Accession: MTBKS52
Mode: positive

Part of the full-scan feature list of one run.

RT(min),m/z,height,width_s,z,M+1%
17.12,572.473,4.4e1,4,-,-
17.12,584.454,2.4e1,5,-,-
17.12,566.856,2.0e1,5,-,-
17.12,427.291,1.8e1,2,-,-
17.12,597.462,1.8e1,5,-,-
17.12,275.154,1.4e1,5,-,-
17.13,673.582,5.3e1,7,-,-
17.13,561.476,4.5e1,6,-,-
17.13,689.101,3.3e1,6,-,-
17.13,709.644,2.8e1,6,-,-
17.14,577.500,5.8e1,18,-,-
17.14,597.562,5.6e1,6,-,-
17.14,684.157,5.5e1,7,-,-
17.14,492.424,2.5e1,5,-,-
17.14,702.812,2.0e1,5,-,-
17.15,694.646,5.9e1,4,-,-
17.15,656.553,5.7e1,5,-,-
17.15,684.149,5.6e1,5,1,60
17.15,615.507,4.6e1,14,-,-
17.15,584.561,3.6e1,4,-,-
17.15,401.913,3.3e1,6,-,-
17.15,326.863,2.4e1,19,-,-
17.15,753.638,2.1e1,5,-,-
17.15,479.410,1.9e1,4,-,-
17.15,828.657,1.2e1,6,-,-
17.16,670.578,5.0e1,8,-,-
17.16,627.522,4.7e1,4,-,-
17.16,726.624,3.0e1,6,-,-
17.16,698.169,2.9e1,5,-,-
17.16,170.098,1.1e1,5,-,-
17.17,563.490,5.6e1,8,-,-
17.17,689.615,5.6e1,14,-,-
17.17,513.487,2.3e1,4,-,-
17.17,634.828,2.0e1,3,-,-
17.17,601.499,5.7e1,20,-,-
17.17,560.471,4.9e1,8,-,-
17.17,714.640,3.9e1,4,-,-
17.17,773.721,3.1e1,4,-,-
17.17,760.683,2.9e1,8,-,-
17.17,518.439,2.4e1,7,-,-
17.18,102.133,4.1e1,30,-,-
17.18,506.438,3.7e1,2,-,-
17.18,525.474,3.1e1,4,-,-
17.18,542.509,2.7e1,4,-,-
17.19,575.487,5.2e1,5,-,-
17.19,512.475,4.2e1,6,-,-
17.19,821.679,1.4e1,6,-,-
17.20,534.467,5.0e1,10,-,-
17.20,566.844,3.0e1,5,-,-
17.20,584.440,2.5e1,4,-,-
17.20,713.614,2.4e1,5,-,-
17.20,557.431,2.2e1,4,-,-
17.20,767.685,1.6e1,5,-,-
17.21,679.592,5.8e1,6,-,-
17.21,273.160,4.9e1,8,-,-
17.21,510.460,4.7e1,4,-,-
17.21,561.465,4.2e1,6,-,-
17.21,498.468,3.5e1,8,-,-
17.21,572.487,3.3e1,4,-,-
17.21,511.468,2.9e1,6,-,-
17.21,215.119,2.7e1,5,-,-
17.21,747.649,2.4e1,5,-,-
17.21,841.718,1.4e1,3,-,-
17.21,771.708,1.3e1,3,-,-
17.22,430.889,5.6e1,11,-,-
17.22,560.482,5.1e1,7,-,-
17.22,600.506,4.5e1,6,-,-
17.22,547.462,3.8e1,11,-,-
17.22,575.360,2.3e1,6,-,-
17.22,259.143,1.5e1,5,-,-
17.23,720.639,5.5e1,6,-,-
17.23,522.456,5.1e1,4,-,-
17.23,487.338,4.3e1,15,-,-
17.23,639.618,3.6e1,7,-,-
17.23,149.933,1.4e1,5,-,-
17.23,696.616,5.3e1,4,-,-
17.23,589.504,5.1e1,12,-,-
17.23,703.642,4.2e1,4,-,-
17.23,570.557,3.5e1,8,-,-
17.23,573.469,3.4e1,10,-,-
17.23,541.513,2.9e1,11,-,-
17.23,558.450,2.9e1,5,-,-
17.23,497.449,2.3e1,5,-,-
17.24,657.553,5.2e1,4,-,-
17.24,685.582,4.3e1,8,-,-
17.24,494.435,3.1e1,12,-,-
17.24,102.099,2.8e1,6,-,-
17.24,186.146,2.2e1,7,-,-
17.25,553.508,5.2e1,8,-,-
17.25,750.670,4.2e1,5,-,-
17.25,362.913,4.2e1,10,-,-
17.25,686.444,3.7e1,4,-,-
17.25,182.187,3.5e1,8,-,-
17.25,559.451,3.3e1,6,-,-
17.25,766.665,2.4e1,3,-,-
17.25,103.962,2.1e1,5,-,-
17.25,470.450,1.6e1,6,-,-
17.26,129.989,5.0e1,5,-,-
17.26,496.455,3.7e1,13,-,-
17.26,556.540,3.6e1,7,-,-
17.26,715.610,3.2e1,3,-,-
17.26,525.482,3.1e1,5,-,-
17.26,752.666,2.6e1,4,-,-
17.26,619.394,1.9e1,3,-,-
17.26,438.374,1.1e1,5,-,-
17.27,567.524,5.1e1,5,-,-
17.27,572.477,4.3e1,5,-,-
17.27,102.095,2.8e1,6,-,-
17.27,500.486,2.3e1,4,-,-
17.28,696.605,5.2e1,5,-,-
17.28,535.464,3.9e1,5,-,-
17.28,422.319,3.8e1,5,-,-
17.28,532.437,3.6e1,4,-,-
17.28,229.134,3.6e1,11,-,-
17.28,528.514,2.4e1,6,-,-
17.28,449.355,1.2e1,4,-,-
17.28,144.983,5.3e1,7,-,-
17.28,665.613,4.9e1,5,-,-
17.28,512.482,4.3e1,4,-,-
17.28,569.547,2.9e1,5,-,-
17.28,514.500,2.9e1,10,-,-
17.28,146.983,2.6e1,11,-,-
17.28,729.653,2.2e1,3,-,-
17.28,504.413,2.1e1,4,-,-
17.28,825.621,1.6e1,4,-,-
17.28,452.393,1.5e1,4,-,-
17.28,543.539,1.1e1,5,-,-
17.29,420.304,4.2e1,8,-,-
17.29,712.622,3.9e1,7,-,-
17.29,571.464,3.8e1,3,-,-
17.29,558.458,2.8e1,4,-,-
17.29,507.436,2.6e1,8,-,-
17.29,693.667,2.3e1,3,-,-
17.29,462.818,1.8e1,5,-,-
17.30,675.589,5.7e1,4,-,-
17.30,565.512,5.5e1,11,-,-
17.30,498.464,3.1e1,4,-,-
17.30,555.528,2.6e1,5,-,-
17.30,506.438,2.5e1,8,-,-
17.30,454.423,2.1e1,6,-,-
17.30,743.657,2.1e1,5,-,-
17.31,673.576,4.4e1,4,-,-
17.31,537.474,4.0e1,4,-,-
17.31,726.628,3.5e1,5,-,-
17.31,478.409,1.9e1,6,-,-
17.31,516.412,1.8e1,5,-,-
17.31,304.289,1.5e1,4,-,-
17.32,670.564,5.4e1,4,-,-
17.32,695.624,5.1e1,5,-,-
17.32,615.510,4.7e1,15,-,-
17.32,738.625,3.6e1,4,-,-
17.32,723.622,3.3e1,4,-,-
17.33,643.534,5.6e1,7,-,-
17.33,685.584,3.5e1,5,-,-
17.33,826.662,1.6e1,7,-,-
17.34,716.626,5.0e1,14,-,-
17.34,546.455,4.6e1,11,-,-
17.34,530.800,2.7e1,3,-,-
17.34,750.466,2.5e1,11,-,-
17.34,355.265,1.8e1,9,-,-
17.34,440.920,1.3e1,5,-,-
17.34,540.517,5.2e1,6,-,-
17.34,698.597,5.2e1,8,-,-
17.34,589.496,5.0e1,5,-,-
17.34,570.547,4.4e1,8,-,-
17.34,510.459,4.2e1,4,-,-
17.34,523.462,2.8e1,3,-,-
17.34,518.427,2.6e1,9,-,-
17.34,809.757,1.3e1,4,-,-
17.35,587.480,5.5e1,23,-,-
17.35,510.471,5.3e1,17,-,-
17.35,362.917,4.4e1,5,-,-
17.35,455.282,3.5e1,5,-,-
17.35,401.918,3.4e1,10,-,-
17.35,747.669,2.9e1,3,-,-
17.36,670.586,5.3e1,5,-,-
17.36,673.588,5.3e1,4,-,-
17.36,601.493,3.9e1,5,-,-
17.36,902.648,1.5e1,4,-,-
17.37,584.560,4.1e1,8,-,-
17.37,691.630,4.1e1,6,-,-
17.37,697.597,3.5e1,10,-,-
17.37,469.908,3.4e1,4,-,-
17.37,544.454,2.8e1,6,-,-
17.37,433.313,2.4e1,5,-,-
17.37,611.460,2.1e1,3,-,-
17.38,659.572,5.7e1,6,-,-
17.38,539.497,4.7e1,13,-,-
17.38,443.301,3.4e1,6,-,-
17.38,399.297,3.1e1,5,-,-
17.39,686.469,5.3e1,12,-,-
17.39,589.513,4.3e1,8,-,-
17.39,512.483,4.2e1,4,-,-
17.39,525.472,3.0e1,5,-,-
17.39,492.418,2.6e1,4,-,-
17.39,466.400,2.2e1,9,-,-
17.39,532.443,3.7e1,6,-,-
17.39,506.431,2.9e1,5,-,-
17.39,511.463,2.2e1,5,-,-
17.39,102.101,2.0e1,4,-,-
17.40,626.514,5.1e1,4,-,-
17.40,129.991,4.9e1,29,-,-
17.40,546.466,4.2e1,6,-,-
17.40,519.430,2.6e1,9,-,-
17.40,576.897,1.3e1,4,-,-
17.41,362.911,4.2e1,4,-,-
17.41,509.457,2.4e1,4,-,-
17.41,146.986,2.3e1,3,-,-
17.42,655.550,4.7e1,5,-,-
17.42,698.609,4.3e1,8,-,-
17.42,738.636,3.6e1,6,-,-
17.42,726.595,3.2e1,4,-,-
17.42,556.432,1.5e1,5,-,-
17.43,551.493,4.6e1,5,-,-
17.43,586.485,4.4e1,7,-,-
17.43,583.562,3.5e1,3,-,-
17.43,413.253,3.3e1,4,-,-
17.43,507.434,2.5e1,4,-,-
17.43,886.586,2.4e1,4,-,-
17.43,816.540,1.7e1,5,-,-
17.43,103.964,1.7e1,15,-,-
17.44,675.586,5.7e1,6,-,-
17.44,628.533,5.4e1,5,-,-
17.44,684.573,5.2e1,15,-,-
17.44,641.541,4.8e1,3,-,-
17.44,549.477,4.7e1,10,-,-
17.44,703.620,3.9e1,5,-,-
17.44,487.333,3.5e1,4,-,-
17.44,766.660,3.4e1,4,-,-
17.45,273.162,4.3e1,8,-,-
17.45,640.529,4.2e1,7,-,-
17.45,716.656,4.0e1,5,-,-
17.45,496.454,3.7e1,6,-,-
17.45,494.442,2.6e1,4,-,-
17.45,570.453,2.4e1,6,-,-
17.45,482.437,2.1e1,3,-,-
17.45,741.823,2.0e1,12,-,-
17.45,514.498,1.9e1,3,-,-
17.45,659.560,5.6e1,5,-,-
17.45,600.511,5.3e1,11,-,-
17.45,182.191,4.0e1,11,-,-
17.45,508.450,3.8e1,10,-,-
17.45,573.468,3.7e1,5,-,-
17.45,326.870,2.2e1,6,-,-
17.45,530.417,2.0e1,4,-,-
17.45,217.107,1.9e1,4,-,-
17.45,434.319,1.3e1,6,-,-
17.46,631.534,5.8e1,4,-,-
17.46,730.646,4.8e1,5,-,-
17.46,533.449,3.7e1,15,-,-
17.47,144.985,5.8e1,12,-,-
17.47,585.468,5.1e1,11,-,-
17.47,547.465,4.4e1,7,-,-
17.47,719.650,2.8e1,3,-,-
17.47,571.445,2.5e1,3,-,-
17.47,700.492,2.4e1,7,-,-
17.47,484.447,2.3e1,4,-,-
17.47,834.693,1.7e1,5,-,-
17.47,847.600,1.6e1,4,-,-
17.48,526.497,5.6e1,4,-,-
17.48,546.457,3.9e1,4,-,-
17.48,555.536,3.8e1,8,-,-
17.48,764.677,3.0e1,4,-,-
17.48,509.446,1.9e1,4,-,-
17.48,673.847,1.8e1,6,-,-
17.48,741.805,1.7e1,5,-,-
17.49,668.594,5.6e1,4,-,-
17.49,600.498,5.4e1,3,-,-
17.49,567.522,5.3e1,15,-,-
17.49,685.581,4.3e1,10,-,-
17.49,542.531,2.8e1,4,-,-
17.50,589.500,5.5e1,6,-,-
17.50,553.503,5.5e1,6,-,-
17.50,720.663,5.2e1,5,-,-
17.50,563.496,5.1e1,8,-,-
17.50,735.624,3.1e1,5,-,-
17.50,597.455,1.9e1,4,-,-
17.50,700.598,5.5e1,8,-,-
17.50,362.909,5.4e1,6,-,-
17.50,496.446,3.6e1,12,-,-
17.50,304.958,3.2e1,7,-,-
17.50,518.429,2.8e1,3,-,-
17.50,498.457,2.7e1,5,-,-
17.50,494.435,2.6e1,5,-,-
17.50,124.092,1.3e1,7,-,-
17.51,524.479,5.2e1,11,-,-
17.51,517.409,2.0e1,5,-,-
17.52,629.529,5.7e1,14,-,-
17.52,677.613,5.7e1,7,-,-
17.52,670.577,4.7e1,2,-,-
17.52,726.622,3.6e1,10,-,-
17.52,569.547,3.4e1,5,-,-
17.52,766.681,2.8e1,6,-,-
17.53,720.647,5.8e1,5,-,-
17.53,687.593,5.3e1,7,-,-
17.53,639.601,4.8e1,4,-,-
17.53,701.608,2.9e1,5,-,-
17.53,531.417,2.6e1,7,-,-
17.54,645.553,5.9e1,6,-,-
17.54,548.480,5.3e1,14,-,-
17.54,526.503,4.7e1,4,-,-
17.54,699.591,3.3e1,5,-,-
17.54,508.449,3.0e1,7,-,-
17.54,762.650,2.5e1,4,-,-
17.54,478.404,1.9e1,6,-,-
17.55,708.640,5.6e1,9,-,-
17.55,522.467,5.1e1,15,-,-
17.55,643.532,4.5e1,5,-,-
17.55,560.477,4.3e1,16,-,-
17.55,571.455,4.1e1,8,-,-
17.55,599.475,3.4e1,4,-,-
17.55,731.662,2.8e1,5,-,-
17.55,705.539,2.3e1,4,-,-
17.56,665.602,5.6e1,7,-,-
17.56,710.612,5.5e1,5,-,-
17.56,577.504,5.2e1,7,-,-
17.56,601.493,5.2e1,6,-,-
17.56,671.565,4.9e1,5,-,-
17.56,573.460,3.9e1,4,-,-
17.56,738.653,3.9e1,6,-,-
17.56,535.460,3.9e1,8,-,-
17.56,509.441,3.0e1,8,-,-
17.56,421.308,2.5e1,2,-,-
17.56,530.432,2.3e1,4,-,-
17.56,479.411,1.1e1,3,-,-
17.56,541.390,1.1e1,4,-,-
17.56,510.461,4.8e1,3,-,-
17.56,683.570,4.1e1,3,-,-
17.56,776.672,3.5e1,6,-,-
17.56,521.443,3.1e1,8,-,-
17.56,419.288,2.5e1,6,-,-
17.57,547.459,2.9e1,3,-,-
17.57,197.976,2.8e1,5,-,-
17.58,102.134,3.9e1,7,-,-
17.58,182.189,3.3e1,5,-,-
17.58,572.472,3.2e1,7,-,-
17.58,707.650,3.0e1,5,-,-
17.58,506.437,2.6e1,3,-,-
17.59,574.495,5.5e1,9,-,-
17.59,186.149,3.9e1,7,-,-
17.59,229.135,3.7e1,8,-,-
17.59,100.118,2.5e1,3,-,-
17.59,482.437,2.5e1,7,-,-
17.59,492.421,2.1e1,5,-,-
17.60,273.160,4.8e1,5,-,-
17.60,625.501,3.6e1,12,-,-
17.60,528.511,2.5e1,3,-,-
17.60,782.671,1.7e1,5,-,-
17.61,105.959,5.6e1,5,-,-
17.61,171.184,5.3e1,3,-,-
17.61,641.524,3.7e1,6,-,-
17.61,583.549,3.4e1,6,-,-
17.61,532.449,2.6e1,6,-,-
17.61,519.428,1.9e1,8,-,-
17.61,510.470,3.2e1,4,-,-
17.61,598.474,2.3e1,4,-,-
17.61,462.828,2.2e1,5,-,-
17.61,508.904,1.5e1,5,-,-
17.62,562.499,5.3e1,9,-,-
17.62,656.558,4.2e1,4,-,-
17.62,326.863,2.9e1,7,-,-
17.63,822.455,4.8e1,6,-,-
17.63,549.480,4.5e1,3,-,-
17.63,514.495,2.4e1,3,-,-
17.64,538.486,5.4e1,6,-,-
17.64,704.627,5.3e1,3,-,-
17.64,714.605,4.6e1,7,-,-
17.64,697.598,3.7e1,6,-,-
17.65,691.582,5.6e1,4,-,-
17.65,441.276,4.4e1,3,-,-
17.65,773.745,3.8e1,5,-,-
17.65,584.565,3.5e1,4,-,-
17.65,612.606,3.2e1,5,-,-
17.66,1045.671,2.3e1,5,-,-
17.67,635.579,5.8e1,5,-,-
17.67,1178.678,5.6e1,11,-,-
17.67,1021.559,5.5e1,10,-,-
17.67,661.600,4.4e1,6,-,-
17.67,657.544,4.2e1,5,-,-
17.67,1022.579,4.0e1,3,-,-
17.67,750.652,3.9e1,5,-,-
17.67,671.579,3.8e1,6,-,-
17.67,1249.624,2.5e1,4,-,-
17.67,294.926,2.3e1,9,-,-
17.67,1414.552,2.2e1,7,-,-
17.67,537.876,5.3e1,8,-,-
17.67,534.459,3.7e1,3,-,-
17.67,1221.640,3.6e1,13,-,-
17.67,1382.622,3.0e1,4,-,-
17.67,903.682,2.9e1,6,-,-
17.67,1043.713,2.8e1,4,-,-
17.68,696.595,5.8e1,11,-,-
17.68,1278.594,3.1e1,3,-,-
17.68,431.902,2.9e1,5,-,-
17.68,796.670,2.5e1,5,-,-
17.68,215.119,2.4e1,5,-,-
17.68,528.511,1.8e1,3,-,-
17.69,945.748,5.4e1,8,-,-
17.69,688.616,5.3e1,8,-,-
17.69,1013.737,4.6e1,9,-,-
